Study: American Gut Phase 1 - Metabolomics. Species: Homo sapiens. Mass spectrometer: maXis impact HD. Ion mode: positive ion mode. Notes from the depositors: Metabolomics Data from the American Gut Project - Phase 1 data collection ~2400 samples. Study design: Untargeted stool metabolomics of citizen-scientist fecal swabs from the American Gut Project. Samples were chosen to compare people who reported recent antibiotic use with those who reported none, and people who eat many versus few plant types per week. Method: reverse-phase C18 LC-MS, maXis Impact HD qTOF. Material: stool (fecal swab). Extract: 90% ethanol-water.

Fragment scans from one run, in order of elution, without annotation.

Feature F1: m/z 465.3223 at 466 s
85.0321 : 6%
85.0636 : 6%
163.0414 : 6%
165.0898 : 25%
166.0706 : 9%
166.0920 : 23%
285.2397 : 9%
287.2022 : 9%
365.3341 : 7%
405.2935 : 21%
416.3610 : 9%
421.3420 : 9%
444.3465 : 8%
445.3737 : 9%
446.3323 : 9%
463.3203 : 9%
463.3532 : 17%
465.3156 : 100%

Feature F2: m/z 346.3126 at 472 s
86.0930 : 9%
107.0854 : 6%
112.0767 : 16%
123.0809 : 5%
147.1163 : 5%
153.9974 : 6%
179.1082 : 7%
179.1297 : 6%
250.2156 : 4%
284.8183 : 4%
307.1925 : 4%
346.3135 : 100%

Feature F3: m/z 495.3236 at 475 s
81.0687 : 6%
89.0579 : 13%
95.0869 : 6%
123.1157 : 9%
133.0842 : 12%
143.1039 : 4%
171.1370 : 5%
177.1112 : 6%
178.1679 : 5%
199.1236 : 7%
311.2953 : 100%
312.2993 : 29%
313.2937 : 8%
477.4115 : 7%
484.3385 : 6%
492.4255 : 8%
493.3439 : 10%
495.3252 : 95%

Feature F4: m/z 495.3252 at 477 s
89.0574 : 9%
95.0803 : 6%
131.0707 : 7%
133.0814 : 6%
177.1124 : 13%
203.1244 : 9%
212.0964 : 6%
258.1629 : 6%
311.2933 : 55%
312.2934 : 24%
314.3482 : 6%
360.2932 : 6%
433.3349 : 6%
475.3835 : 7%
493.3426 : 14%
493.3892 : 8%
493.5566 : 7%
495.3259 : 100%

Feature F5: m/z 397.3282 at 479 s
89.0610 : 5%
143.0827 : 9%
177.1129 : 7%
181.0924 : 5%
196.1302 : 4%
205.9094 : 4%
211.1450 : 5%
239.1489 : 4%
243.1764 : 4%
267.2123 : 4%
289.2875 : 5%
291.0185 : 6%
302.2529 : 4%
327.2510 : 4%
359.2813 : 4%
378.3169 : 4%
379.3257 : 6%
397.3281 : 100%

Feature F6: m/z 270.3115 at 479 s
81.0701 : 5%
85.1024 : 5%
173.1347 : 6%
193.1403 : 5%
270.3153 : 100%

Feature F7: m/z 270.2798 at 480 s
85.1000 : 54%
155.1752 : 65%
223.9472 : 92%
253.1253 : 92%
268.1344 : 100%

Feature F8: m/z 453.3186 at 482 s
81.0718 : 6%
95.0834 : 10%
98.9819 : 8%
133.1022 : 5%
139.1449 : 5%
153.0070 : 6%
155.0145 : 6%
199.2106 : 6%
221.1891 : 5%
235.2433 : 5%
311.2970 : 5%
317.3262 : 5%
321.2721 : 5%
325.2310 : 5%
379.3120 : 5%
415.3550 : 7%
451.3521 : 5%
453.3156 : 100%

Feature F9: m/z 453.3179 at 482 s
82.0735 : 6%
95.0847 : 15%
98.9828 : 25%
127.0334 : 7%
127.1056 : 5%
161.1295 : 6%
168.0851 : 7%
170.1283 : 5%
183.1747 : 6%
235.1421 : 5%
265.1671 : 10%
276.2831 : 5%
278.1745 : 6%
326.7481 : 7%
334.7540 : 6%
420.4262 : 5%
437.3331 : 6%
453.3165 : 100%

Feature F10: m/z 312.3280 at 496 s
95.0851 : 6%
126.1206 : 4%
126.1288 : 6%
131.0809 : 4%
133.0783 : 4%
136.0815 : 3%
187.1319 : 5%
201.1521 : 5%
236.1396 : 7%
269.9873 : 7%
272.2906 : 5%
293.2867 : 4%
310.3124 : 9%
312.3318 : 100%

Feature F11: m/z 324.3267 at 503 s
157.0995 : 2%
240.8254 : 2%
284.2919 : 46%
285.2953 : 4%
318.3174 : 2%
324.3229 : 100%

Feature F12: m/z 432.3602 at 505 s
98.9828 : 20%
135.0797 : 5%
151.0757 : 10%
152.0829 : 8%
164.0828 : 31%
165.0847 : 4%
189.0889 : 7%
191.1057 : 100%
192.1095 : 14%
414.3449 : 8%
415.3552 : 6%
432.3592 : 100%

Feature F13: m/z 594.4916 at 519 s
115.0746 : 4%
135.1201 : 4%
227.2034 : 4%
279.2321 : 8%
297.2484 : 5%
310.3110 : 15%
311.2982 : 4%
336.2503 : 4%
339.2720 : 5%
339.3270 : 100%
340.3286 : 24%
352.2599 : 5%
353.2520 : 5%
577.4686 : 19%
578.4756 : 9%
591.4167 : 13%
591.4604 : 7%
594.4901 : 18%

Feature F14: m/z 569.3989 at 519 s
89.0624 : 5%
115.1137 : 6%
120.0843 : 5%
173.1525 : 12%
227.2030 : 8%
233.1751 : 9%
289.2415 : 5%
295.2263 : 5%
527.4469 : 7%
550.3444 : 5%
566.3793 : 6%
566.5121 : 5%
566.5644 : 10%
566.8748 : 12%
567.3685 : 6%
567.4139 : 12%
567.4973 : 7%
569.3991 : 100%

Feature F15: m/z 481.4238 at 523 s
99.0808 : 91%
100.0850 : 48%
139.1521 : 44%
169.1939 : 53%
216.1433 : 50%
236.2402 : 42%
251.1753 : 47%
261.2205 : 50%
263.2029 : 44%
311.3001 : 75%
327.2078 : 91%
351.2809 : 56%
464.2999 : 42%
464.4503 : 53%
465.3877 : 83%
479.2080 : 80%
479.3455 : 58%
481.4182 : 100%

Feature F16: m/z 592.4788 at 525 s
87.0434 : 8%
115.1109 : 23%
117.0892 : 24%
171.1362 : 38%
173.1531 : 15%
175.1281 : 11%
199.1683 : 78%
200.1711 : 14%
227.1999 : 100%
228.2025 : 14%
233.1749 : 8%
255.2309 : 56%
256.2410 : 12%
310.3111 : 10%
352.2485 : 18%
366.2667 : 9%
590.4784 : 8%
592.4816 : 79%

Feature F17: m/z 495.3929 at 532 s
87.0421 : 6%
98.9824 : 100%
116.9934 : 19%
247.0598 : 4%
267.1723 : 16%
268.1841 : 5%
435.3585 : 16%
436.3231 : 5%
436.3589 : 6%
436.3853 : 6%
437.3796 : 6%
457.3362 : 7%

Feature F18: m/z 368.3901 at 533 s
137.1305 : 5%
144.1393 : 5%
175.1289 : 4%
175.1501 : 4%
179.0892 : 6%
181.0831 : 5%
183.1036 : 5%
184.2016 : 6%
193.1933 : 4%
200.1698 : 6%
257.2735 : 10%
296.3384 : 8%
312.2448 : 4%
350.3261 : 6%
363.7599 : 5%
366.1413 : 4%
366.3625 : 6%
368.3908 : 100%

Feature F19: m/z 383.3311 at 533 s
79.0553 : 5%
86.0935 : 5%
97.0645 : 11%
109.0645 : 28%
110.0686 : 8%
133.1030 : 13%
135.1183 : 9%
137.1345 : 5%
161.1336 : 5%
173.0919 : 8%
229.1565 : 8%
241.1972 : 5%
251.1752 : 5%
340.3543 : 8%
341.3613 : 7%
345.8726 : 6%
381.3276 : 7%
383.3291 : 100%

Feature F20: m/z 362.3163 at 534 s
83.0862 : 5%
91.0513 : 7%
121.0611 : 6%
123.0768 : 5%
139.0699 : 7%
151.0526 : 12%
151.0743 : 67%
153.0893 : 6%
165.0903 : 22%
166.0649 : 7%
166.0992 : 99%
167.0971 : 21%
179.1094 : 15%
189.1287 : 6%
224.1798 : 6%
308.1700 : 5%
320.3263 : 6%
362.3192 : 100%

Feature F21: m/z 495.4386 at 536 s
95.0842 : 6%
98.9837 : 100%
239.2178 : 4%
267.1677 : 9%
279.1263 : 4%
435.3572 : 16%
493.3440 : 4%
493.5479 : 5%

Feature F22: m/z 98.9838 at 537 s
80.9761 : 3%
98.9828 : 100%

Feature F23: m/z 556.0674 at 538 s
99.0780 : 12%
101.1034 : 10%
117.0898 : 100%
124.0879 : 28%
163.1456 : 14%
175.1359 : 16%
207.1408 : 9%
231.1597 : 11%
240.8315 : 9%
264.2676 : 24%
273.1854 : 22%
279.2103 : 9%
429.2808 : 11%
521.4464 : 9%
553.3426 : 9%
553.4235 : 11%
554.4383 : 16%
554.5137 : 17%

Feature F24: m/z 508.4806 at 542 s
99.0779 : 12%
101.0957 : 17%
133.0861 : 23%
136.0195 : 13%
224.2359 : 34%
227.2007 : 50%
236.2350 : 100%
237.2407 : 33%
250.2485 : 13%
256.2630 : 23%
257.2649 : 17%
272.2578 : 17%
284.2986 : 12%
441.8605 : 12%
478.4508 : 13%
479.4716 : 20%
490.4655 : 50%
508.4749 : 31%

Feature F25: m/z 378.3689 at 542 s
95.0473 : 7%
95.0848 : 6%
102.0599 : 10%
135.1127 : 9%
137.0008 : 8%
195.1247 : 7%
227.2061 : 6%
228.1965 : 7%
251.1738 : 7%
254.2049 : 10%
279.2148 : 11%
309.3002 : 7%
336.3314 : 6%
363.2713 : 8%
375.9123 : 7%
376.3559 : 77%
378.3722 : 100%

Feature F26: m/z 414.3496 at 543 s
86.0150 : 6%
123.0790 : 6%
139.0755 : 4%
147.1219 : 5%
150.0675 : 19%
151.0755 : 48%
152.0809 : 8%
165.0910 : 5%
191.1054 : 13%
191.1625 : 5%
216.1851 : 4%
219.2096 : 5%
221.2305 : 5%
337.2554 : 8%
412.2875 : 19%
412.3684 : 12%
412.4144 : 8%
414.3498 : 100%

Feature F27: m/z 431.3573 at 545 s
98.9831 : 100%
116.9929 : 8%
149.0934 : 4%
165.0899 : 6%
167.0697 : 5%
414.3015 : 7%
429.3296 : 5%
429.3654 : 7%
431.3529 : 22%

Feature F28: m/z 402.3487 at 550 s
103.0398 : 2%
121.0670 : 1%
123.0413 : 2%
136.0507 : 10%
137.0114 : 2%
137.0580 : 33%
138.0662 : 7%
149.0604 : 2%
149.0927 : 2%
150.0664 : 8%
151.0742 : 2%
163.0794 : 4%
177.0901 : 23%
216.1352 : 1%
262.1980 : 1%
400.3669 : 4%
402.3491 : 100%

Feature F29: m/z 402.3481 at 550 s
83.0835 : 1%
121.0649 : 2%
125.1283 : 1%
136.0508 : 7%
137.0591 : 19%
138.0660 : 11%
139.0692 : 1%
149.0588 : 2%
149.0938 : 2%
150.0684 : 3%
151.0745 : 1%
163.0748 : 3%
177.0912 : 14%
178.0975 : 1%
191.1058 : 3%
359.2895 : 1%
400.3666 : 2%
402.3491 : 100%

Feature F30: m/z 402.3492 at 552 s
85.9923 : 2%
119.9328 : 2%
123.0431 : 2%
136.0508 : 11%
137.0591 : 23%
138.0665 : 14%
140.0713 : 1%
149.0971 : 4%
150.0668 : 5%
163.0744 : 4%
173.1288 : 2%
177.0911 : 27%
178.0932 : 5%
191.1062 : 2%
192.1112 : 2%
351.7487 : 2%
400.3591 : 5%
402.3481 : 100%
